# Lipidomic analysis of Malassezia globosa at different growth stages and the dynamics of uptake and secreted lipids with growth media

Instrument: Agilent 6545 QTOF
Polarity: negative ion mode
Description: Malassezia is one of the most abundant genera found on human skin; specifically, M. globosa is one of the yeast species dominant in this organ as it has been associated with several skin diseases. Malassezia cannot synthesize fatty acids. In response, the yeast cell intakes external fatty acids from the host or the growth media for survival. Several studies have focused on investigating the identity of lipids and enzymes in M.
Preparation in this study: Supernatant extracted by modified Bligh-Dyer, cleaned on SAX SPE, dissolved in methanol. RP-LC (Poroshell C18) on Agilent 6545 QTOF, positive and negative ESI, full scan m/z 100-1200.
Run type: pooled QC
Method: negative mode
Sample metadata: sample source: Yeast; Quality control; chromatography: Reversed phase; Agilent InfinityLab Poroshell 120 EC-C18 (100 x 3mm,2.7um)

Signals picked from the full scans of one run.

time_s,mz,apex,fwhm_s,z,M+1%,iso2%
452,337.206,1.9e3,4,-,-,-
452,327.292,1.8e3,3,-,-,-
452,395.264,1.6e3,3,-,-,-
452,275.170,1.5e3,3,-,-,-
452,381.233,1.4e3,3,-,-,-
452,439.273,1.4e3,3,-,-,-
452,309.174,1.4e3,4,-,-,-
452,449.309,1.3e3,4,-,-,-
452,669.581,1.1e3,3,-,-,-
452,720.529,1.1e3,1,-,-,-
452,303.201,1.1e3,2,-,-,-
452,326.187,2.8e3,3,-,-,-
452,423.295,2.6e3,3,-,-,-
452,421.228,2.6e3,2,-,-,-
452,409.280,2.3e3,3,1,31,-
452,415.268,1.9e3,3,1,40,-
452,677.518,1.8e3,2,1,63,75
452,457.276,1.5e3,3,-,-,-
452,469.262,1.4e3,5,-,-,-
452,399.258,1.4e3,3,-,-,-
452,369.264,1.1e3,3,-,-,-
452,463.328,1.1e3,3,-,-,-
453,265.149,2.7e3,3,-,-,-
453,451.293,2.0e3,4,1,42,-
453,649.506,2.0e3,2,-,-,-
453,635.509,1.6e3,2,1,53,-
453,109.041,1.4e3,6,-,-,-
453,424.299,1.3e3,3,-,-,-
453,381.175,1.2e3,4,-,-,-
453,723.561,1.1e3,3,-,-,-
453,585.488,1.1e3,3,-,-,-
453,221.155,1.1e3,3,-,-,-
453,721.526,1.0e3,2,-,-,-
453,327.255,2.1e3,4,1,27,-
453,485.274,2.0e3,6,1,49,-
453,750.533,1.9e3,3,1,53,-
453,297.154,1.7e3,3,-,-,-
453,457.262,1.5e3,4,-,-,-
453,297.048,1.1e3,4,-,-,-
454,239.060,2.9e3,4,-,-,-
454,314.081,1.9e3,5,-,-,-
454,418.325,1.1e3,5,-,-,-
454,256.237,1.0e3,7,-,-,-
454,416.326,1.0e3,3,-,-,-
455,174.024,1.2e3,13,-,-,-
455,701.522,1.1e3,3,-,-,-
456,132.868,3.0e3,37,-,-,-
456,232.013,1.8e3,2,-,-,-
457,723.149,2.0e3,3,1,45,33
457,750.164,1.0e3,2,-,-,-
457,751.161,1.0e3,4,-,-,-
457,457.300,2.9e3,4,1,26,-
458,249.021,1.9e3,13,-,-,-
458,233.009,1.8e3,6,-,-,-
458,172.830,1.7e3,7,-,-,-
458,174.828,1.0e3,6,-,-,-
458,174.007,2.6e3,8,-,-,-
458,248.024,2.0e3,10,-,-,-
458,247.026,1.4e3,4,-,-,-
459,170.833,1.9e3,9,-,-,-
459,187.003,1.7e3,12,-,-,-
460,982.990,2.3e3,13,-,-,-
461,175.003,2.9e3,12,-,-,-
462,191.015,1.4e3,5,-,-,-
462,234.026,1.2e3,8,-,-,-
462,485.274,1.2e3,5,1,36,-
462,104.997,1.1e3,11,-,-,-
463,247.026,1.3e3,3,-,-,-
463,129.021,1.5e3,7,-,-,-
464,247.024,1.4e3,9,-,-,-
464,396.350,1.0e3,2,-,-,-
464,147.009,1.8e3,5,-,-,-
464,175.021,1.5e3,6,-,-,-
465,246.027,1.2e3,3,-,-,-
465,186.007,1.6e3,10,-,-,-
466,115.921,1.7e3,2,-,-,-
466,177.017,1.3e3,3,-,-,-
466,157.015,2.8e3,12,-,-,-
466,269.250,2.1e3,6,-,-,-
467,132.014,2.3e3,2,-,-,-
467,112.007,1.1e3,4,-,-,-
467,159.028,1.4e3,6,-,-,-
468,571.312,2.1e3,5,-,-,-
468,383.317,1.7e3,4,-,-,-
468,239.060,1.6e3,4,-,-,-
468,769.609,1.3e3,5,-,-,-
468,514.305,1.2e3,1,-,-,-
468,447.312,1.1e3,3,-,-,-
468,735.583,2.5e3,4,-,-,-
468,516.321,1.9e3,8,-,-,-
468,544.301,1.8e3,5,-,-,-
468,789.620,1.8e3,4,-,-,-
468,737.583,1.3e3,3,1,52,-
468,469.302,1.2e3,5,-,-,-
468,393.278,1.1e3,4,-,-,-
468,558.328,1.9e3,4,-,-,-
468,517.314,1.7e3,4,-,-,-
468,572.312,1.6e3,3,-,-,-
468,451.294,1.5e3,5,1,35,-
468,458.343,1.4e3,4,-,-,-
468,529.323,1.4e3,3,-,-,-
468,1065.902,1.3e3,3,1,57,-
468,975.451,1.3e3,3,1,74,-
468,791.586,1.3e3,2,-,-,-
468,541.355,1.2e3,5,-,-,-
468,556.316,1.2e3,5,-,-,-
468,489.279,1.1e3,4,-,-,-
468,485.349,1.1e3,3,-,-,-
468,863.614,1.1e3,3,-,-,-
469,838.610,3.0e3,3,-,-,-
469,811.612,2.8e3,3,1,67,85
469,512.364,2.8e3,4,-,-,-
469,139.007,2.4e3,4,-,-,-
469,313.079,2.4e3,4,1,34,29
469,837.610,2.0e3,3,-,-,-
469,809.601,1.9e3,3,-,-,-
469,544.307,1.8e3,3,1,43,-
469,421.228,1.8e3,3,-,-,-
469,559.327,1.7e3,6,1,55,42
469,541.307,1.7e3,2,-,-,-
469,337.206,1.6e3,4,-,-,-
469,218.928,1.5e3,10,-,-,-
469,465.343,1.4e3,4,-,-,-
469,437.311,1.4e3,4,1,40,-
469,454.323,1.3e3,3,-,-,-
469,767.608,1.3e3,3,-,-,-
469,742.633,1.3e3,3,1,63,-
469,517.300,1.3e3,2,1,54,-
469,881.607,1.2e3,3,-,-,-
469,768.610,1.1e3,5,-,-,-
469,489.308,1.1e3,7,-,-,-
469,794.603,3.0e3,3,-,-,-
469,311.169,2.9e3,5,1,32,-
469,865.608,2.3e3,3,-,-,-
469,307.265,2.2e3,3,-,-,-
469,783.602,1.9e3,3,1,51,-
469,398.297,1.8e3,3,-,-,-
469,864.608,1.6e3,3,-,-,-
469,265.149,1.5e3,3,-,-,-
469,1205.904,1.1e3,2,-,-,-
469,808.603,1.1e3,2,-,-,-
469,557.332,1.1e3,1,-,-,-
469,565.380,1.1e3,3,-,-,-
469,695.565,1.0e3,3,-,-,-
469,882.602,2.8e3,3,-,-,-
469,810.614,2.5e3,3,-,-,-
469,477.317,2.2e3,3,1,33,-
469,570.314,2.0e3,5,-,-,-
469,527.307,1.9e3,4,-,-,-
469,165.041,1.7e3,3,-,-,-
469,743.603,1.5e3,3,1,49,-
469,430.304,1.3e3,3,-,-,-
469,526.307,1.3e3,4,-,-,-
469,853.662,1.1e3,3,1,85,-
469,736.588,1.1e3,5,-,-,-
469,669.580,1.1e3,4,1,44,-
469,513.326,1.0e3,6,-,-,-
470,514.324,2.6e3,14,-,-,-
470,809.618,1.3e3,2,-,-,-
470,437.286,1.1e3,3,-,-,-
470,515.360,1.0e3,4,-,-,-
470,417.323,1.8e3,5,-,-,-
470,223.029,1.6e3,4,-,-,-
470,541.319,1.2e3,2,-,-,-
470,429.269,1.1e3,6,-,-,-
471,814.606,1.5e3,5,1,42,-
471,109.041,1.1e3,5,-,-,-
471,132.013,2.0e3,2,-,-,-
472,143.901,1.5e3,3,-,-,-
472,107.025,1.1e3,10,-,-,-
473,128.998,1.2e3,1,-,-,-
473,112.007,1.3e3,2,-,-,-
473,247.062,1.2e3,4,-,-,-
474,182.988,2.0e3,12,-,-,-
474,231.011,1.2e3,5,-,-,-
475,232.013,2.4e3,2,-,-,-
476,605.409,1.8e3,2,1,29,-
476,235.023,1.2e3,7,-,-,-
478,103.002,1.6e3,8,-,-,-
478,161.005,1.2e3,6,-,-,-
479,159.021,1.1e3,5,-,-,-
479,587.249,1.1e3,3,-,-,-
479,269.249,1.8e3,3,-,-,-
481,206.015,1.2e3,2,-,-,-
482,262.038,1.0e3,12,-,-,-
482,765.569,2.7e3,3,1,50,20
483,174.024,1.9e3,5,-,-,-
483,193.011,1.3e3,2,-,-,-
484,219.029,1.4e3,6,-,-,-
486,147.008,1.7e3,15,-,-,-
486,136.862,1.2e3,4,-,-,-
486,177.016,1.0e3,8,-,-,-
487,246.026,1.5e3,7,-,-,-
487,710.154,1.6e3,5,-,-,-
488,708.155,1.7e3,3,-,-,-
488,711.153,1.3e3,4,-,-,-
488,738.164,1.2e3,3,1,64,-
488,640.165,1.1e3,2,1,34,-
488,709.152,2.8e3,4,-,-,-
488,737.164,1.4e3,4,-,-,-
488,182.988,2.1e3,10,-,-,-
488,170.833,2.1e3,4,-,-,-
489,190.019,1.7e3,3,-,-,-
489,175.021,1.9e3,10,-,-,-
490,105.017,1.9e3,7,-,-,-
491,168.836,1.6e3,3,-,-,-
491,983.993,1.1e3,9,-,-,-
491,219.049,1.0e3,3,-,-,-
491,186.007,1.9e3,4,-,-,-
491,149.004,1.4e3,2,-,-,-
492,219.030,1.9e3,3,-,-,-
492,805.986,1.1e3,2,-,-,-
493,146.012,1.6e3,5,-,-,-
493,231.012,1.1e3,16,-,-,-
493,247.061,1.0e3,10,-,-,-
493,246.027,1.5e3,10,-,-,-
494,104.021,1.3e3,6,-,-,-
495,219.028,1.4e3,13,-,-,-
496,248.025,1.8e3,38,-,-,-
496,217.034,1.3e3,7,-,-,-
496,187.004,2.1e3,30,-,-,-
497,770.521,1.7e3,3,1,46,-
497,177.002,1.2e3,2,-,-,-
498,113.003,1.6e3,29,-,-,-
501,174.007,2.8e3,32,-,-,-
502,156.015,1.1e3,9,-,-,-
503,119.025,1.2e3,3,-,-,-
504,103.002,1.6e3,11,-,-,-
505,220.028,1.1e3,11,-,-,-
505,176.020,1.1e3,6,-,-,-
506,192.014,1.1e3,3,-,-,-
506,247.026,1.6e3,6,-,-,-
506,335.013,1.1e3,2,-,-,-
507,516.325,1.1e3,9,-,-,-
508,233.009,2.6e3,6,-,-,-
508,191.016,1.4e3,14,-,-,-
509,143.902,1.9e3,3,-,-,-
509,217.035,1.2e3,7,-,-,-
510,123.902,1.9e3,3,-,-,-
510,128.998,1.1e3,4,-,-,-
511,125.899,1.4e3,7,-,-,-
511,207.010,1.3e3,9,-,-,-
512,201.023,2.1e3,16,-,-,-
513,129.021,1.6e3,3,-,-,-
513,147.009,2.0e3,13,-,-,-
514,249.021,2.2e3,9,-,-,-
514,957.967,1.0e3,2,-,-,-
515,982.990,2.9e3,46,-,-,-
515,190.019,1.2e3,6,-,-,-
515,825.180,1.0e3,3,1,84,-
515,798.168,1.7e3,2,1,62,45
515,797.168,1.7e3,5,-,-,-
517,128.998,1.1e3,5,-,-,-
517,175.874,1.1e3,3,-,-,-
517,234.028,1.2e3,2,-,-,-
519,458.281,1.2e3,6,-,-,-
520,486.293,2.1e3,6,-,-,-
520,487.288,2.1e3,5,-,-,-
520,658.507,2.0e3,4,1,41,-
520,311.170,2.4e3,6,1,24,-
520,442.285,2.2e3,5,-,-,-
520,459.278,1.3e3,6,-,-,-
520,470.280,1.2e3,7,-,-,-
520,313.080,3.0e3,3,1,23,-
520,459.329,2.3e3,5,-,-,-
520,465.342,1.8e3,3,-,-,-
520,451.294,1.6e3,4,-,-,-
520,116.026,1.6e3,9,-,-,-
520,445.280,1.4e3,4,-,-,-
520,415.270,1.2e3,5,-,-,-
521,239.060,3.0e3,3,-,-,-
521,339.201,2.0e3,6,-,-,-
521,109.041,1.4e3,4,-,-,-
521,460.332,1.3e3,4,-,-,-
521,297.048,1.0e3,3,-,-,-
521,417.323,2.9e3,4,1,34,-
521,223.029,2.8e3,3,-,-,-
521,293.179,2.0e3,4,-,-,-
521,149.009,1.4e3,2,-,-,-
521,445.318,1.1e3,1,-,-,-
522,505.335,1.2e3,3,-,-,-
522,444.284,1.5e3,4,-,-,-
522,471.277,2.3e3,3,-,-,-
523,105.017,1.5e3,6,-,-,-
524,149.005,1.0e3,8,-,-,-
524,249.021,1.9e3,8,-,-,-
524,174.007,2.5e3,6,-,-,-
524,175.021,1.6e3,7,-,-,-
525,146.012,1.3e3,7,-,-,-
525,175.004,2.9e3,8,-,-,-
525,247.024,1.3e3,9,-,-,-
526,982.989,2.6e3,7,-,-,-
526,186.007,2.0e3,4,-,-,-
526,201.023,2.0e3,7,-,-,-
526,248.025,1.7e3,8,-,-,-
526,220.027,1.2e3,2,-,-,-
527,133.010,2.1e3,41,-,-,-
528,113.003,1.5e3,6,-,-,-
528,734.539,1.5e3,4,1,53,24
528,174.024,1.4e3,7,-,-,-
528,187.004,1.9e3,3,-,-,-
528,710.538,3.1e3,4,1,46,-
528,514.325,2.7e3,6,-,-,-
528,128.999,1.2e3,2,-,-,-
528,531.318,1.1e3,7,-,-,-
529,310.285,1.1e3,2,-,-,-
529,969.005,1.1e3,12,-,-,-
530,645.512,2.2e3,4,1,57,-
530,132.923,1.7e3,3,-,-,-
530,119.025,1.1e3,5,-,-,-
530,416.326,1.1e3,3,-,-,-
530,489.326,1.2e3,3,-,-,-
531,239.060,2.3e3,5,-,-,-
531,169.833,1.1e3,3,-,-,-
531,132.868,2.9e3,4,-,-,-
531,493.374,1.5e3,3,1,38,-
531,593.481,1.0e3,3,-,-,-
532,255.234,1.9e3,4,-,-,-
532,421.228,1.4e3,4,-,-,-
532,313.079,2.3e3,5,1,30,-
532,139.007,2.3e3,3,-,-,-
532,326.188,2.0e3,2,-,-,-
532,465.342,1.8e3,3,1,43,-
532,265.149,1.8e3,3,-,-,-
532,335.013,1.3e3,3,-,-,-
532,459.328,1.2e3,3,-,-,-
532,337.207,1.1e3,5,-,-,-
533,218.929,1.4e3,4,-,-,-
533,417.323,2.7e3,6,1,31,-
533,223.029,1.9e3,5,1,24,-
534,115.920,2.1e3,8,-,-,-
535,105.017,1.8e3,8,-,-,-
535,516.324,1.6e3,3,-,-,-
535,246.065,1.1e3,3,-,-,-
535,106.041,1.1e3,2,-,-,-
536,489.319,1.6e3,3,-,-,-
536,161.005,1.1e3,4,-,-,-
537,104.997,1.6e3,14,-,-,-
538,206.015,1.1e3,5,-,-,-
539,671.528,1.3e3,4,-,-,-
539,246.026,1.3e3,6,-,-,-
540,149.004,1.2e3,4,-,-,-
540,231.015,1.2e3,5,-,-,-
542,235.023,1.5e3,4,-,-,-
543,245.030,1.1e3,5,-,-,-
544,160.009,1.1e3,9,-,-,-
545,218.928,1.3e3,5,-,-,-
546,311.297,1.5e3,3,-,-,-
546,712.545,1.5e3,3,-,-,-
547,246.065,1.1e3,5,-,-,-
547,112.007,1.2e3,3,-,-,-
549,643.497,1.1e3,5,-,-,-
551,915.601,1.0e3,5,-,-,-
551,104.001,1.0e3,3,-,-,-
552,234.026,1.3e3,6,-,-,-
552,684.523,1.1e3,5,1,51,-
553,489.316,1.2e3,20,-,-,-
553,172.830,1.6e3,4,-,-,-
554,177.001,1.3e3,2,-,-,-
555,116.026,1.3e3,5,-,-,-
555,134.865,2.7e3,10,-,-,-
555,182.988,1.8e3,5,-,-,-
556,811.184,1.7e3,7,-,-,-
556,810.189,1.1e3,5,-,-,-
557,812.185,1.7e3,4,-,-,-
557,713.184,1.3e3,6,1,65,61
557,247.061,1.2e3,3,-,-,-
557,782.174,1.9e3,5,-,-,-
557,813.182,1.4e3,5,-,-,-
558,429.286,1.7e3,8,-,-,-
559,206.015,1.1e3,9,-,-,-
560,670.514,1.2e3,5,-,-,-
561,125.900,1.8e3,3,-,-,-
561,191.016,1.5e3,9,-,-,-
561,669.512,2.7e3,4,-,-,-
564,147.009,2.2e3,6,-,-,-
565,156.014,1.4e3,3,-,-,-
566,698.538,1.1e3,4,1,52,-
568,247.025,1.4e3,9,-,-,-
568,284.269,1.3e3,3,-,-,-
568,177.017,1.2e3,5,-,-,-
568,177.001,1.1e3,3,-,-,-
568,105.017,1.5e3,5,-,-,-
569,201.023,2.4e3,4,-,-,-
570,177.003,1.0e3,11,-,-,-
571,246.027,1.9e3,3,-,-,-
572,112.007,1.4e3,2,-,-,-
572,564.346,2.9e3,4,1,50,11
573,233.009,2.9e3,5,-,-,-
574,128.998,1.4e3,3,-,-,-
574,247.022,1.3e3,4,-,-,-
574,281.249,1.2e3,11,-,-,-
575,113.003,1.8e3,6,-,-,-
576,219.029,1.6e3,3,-,-,-
576,103.002,1.7e3,13,-,-,-
578,220.028,1.2e3,2,-,-,-
578,235.023,1.1e3,8,-,-,-
578,489.316,1.2e3,6,-,-,-
580,871.187,1.5e3,4,-,-,-
580,165.041,1.8e3,4,-,-,-
